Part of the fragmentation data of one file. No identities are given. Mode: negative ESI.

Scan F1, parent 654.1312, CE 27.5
mz <- c(59.0125, 61.9871, 87.0076, 137.0234, 226.0267, 242.0221, 270.0164, 285.0414, 298.0140, 313.0356, 313.0695, 314.0390, 327.0522, 328.0587, 329.0637, 341.0677, 343.0820, 344.0860)
intensity <- c(3, 18, 5, 4, 3, 3, 6, 12, 4, 53, 3, 5, 4, 24, 3, 5, 100, 12)

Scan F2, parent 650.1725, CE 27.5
mz <- c(59.0126, 108.0205, 117.0336, 132.0209, 134.0364, 135.0396, 137.0238, 138.0188, 139.0220, 149.0600, 160.0158, 163.0390, 175.0394, 178.0263, 193.0500, 194.0533, 414.1051, 474.1238)
intensity <- c(3, 7, 5, 2, 78, 3, 2, 79, 2, 8, 8, 3, 9, 9, 100, 5, 4, 2)

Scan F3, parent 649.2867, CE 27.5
mz <- c(121.0285, 122.0318)
intensity <- c(100, 4)

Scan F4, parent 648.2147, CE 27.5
mz <- c(59.0125, 71.0125, 71.0489, 73.0281, 89.0232, 99.0440, 108.0205, 109.0286, 146.0813, 151.0393, 152.0106, 153.0185, 163.0392, 278.1251, 315.0721, 350.1444, 369.0828, 648.2142)
intensity <- c(3, 13, 8, 2, 2, 3, 40, 14, 40, 2, 54, 21, 4, 2, 6, 2, 5, 100)

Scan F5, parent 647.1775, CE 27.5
mz <- c(132.0207, 160.0158, 175.0393, 223.0397, 224.0472, 251.0351, 252.0427, 253.0460, 267.0663, 268.0696)
intensity <- c(4, 5, 4, 6, 3, 5, 57, 5, 100, 8)

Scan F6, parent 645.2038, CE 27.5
mz <- c(59.0125, 61.9870, 71.0124, 87.0074, 93.0336, 96.9588, 117.0336, 119.0492, 134.0362, 137.0234, 149.0595, 160.0155, 161.0232, 163.0396, 175.0392, 193.0499, 194.0533, 479.0975)
intensity <- c(10, 5, 6, 10, 5, 10, 6, 6, 76, 18, 8, 16, 5, 7, 17, 100, 5, 10)

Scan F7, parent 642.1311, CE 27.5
mz <- c(61.9870, 149.0236, 150.0270, 175.0029, 177.0181, 227.0345, 255.0297, 256.0359, 284.0327, 285.0396, 299.0563, 300.0609, 309.0401, 310.0438, 327.0523, 328.0550, 579.1358, 580.1382)
intensity <- c(83, 16, 6, 3, 6, 23, 41, 5, 59, 24, 4, 3, 3, 3, 10, 9, 100, 18)

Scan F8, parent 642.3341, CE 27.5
mz <- c(61.9870)
intensity <- c(100)

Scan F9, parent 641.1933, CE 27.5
mz <- c(71.0126, 93.0334, 137.0235, 138.0268, 299.0773)
intensity <- c(2, 44, 100, 5, 18)

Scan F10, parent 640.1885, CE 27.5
mz <- c(61.9870, 134.0364, 193.0499)
intensity <- c(100, 4, 5)

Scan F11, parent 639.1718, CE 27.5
mz <- c(59.0125, 71.0125, 87.0075, 123.0441, 134.0362, 135.0443, 137.0233, 149.0235, 150.0314, 151.0393, 163.0392, 193.0499, 315.0873, 343.0819, 344.0858, 345.0957, 373.0927, 609.3016)
intensity <- c(12, 16, 13, 30, 14, 11, 12, 18, 21, 14, 18, 16, 35, 100, 15, 11, 47, 16)

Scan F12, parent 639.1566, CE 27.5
mz <- c(59.0125, 61.9870, 93.0333, 95.0127, 123.0077, 124.0156, 125.0236, 134.0364, 137.0235, 149.0601, 149.9949, 151.0023, 168.0055, 169.0121, 193.0499, 331.0679, 463.1107, 639.1563)
intensity <- c(2, 12, 4, 2, 15, 35, 19, 14, 9, 2, 51, 3, 81, 7, 8, 2, 3, 100)
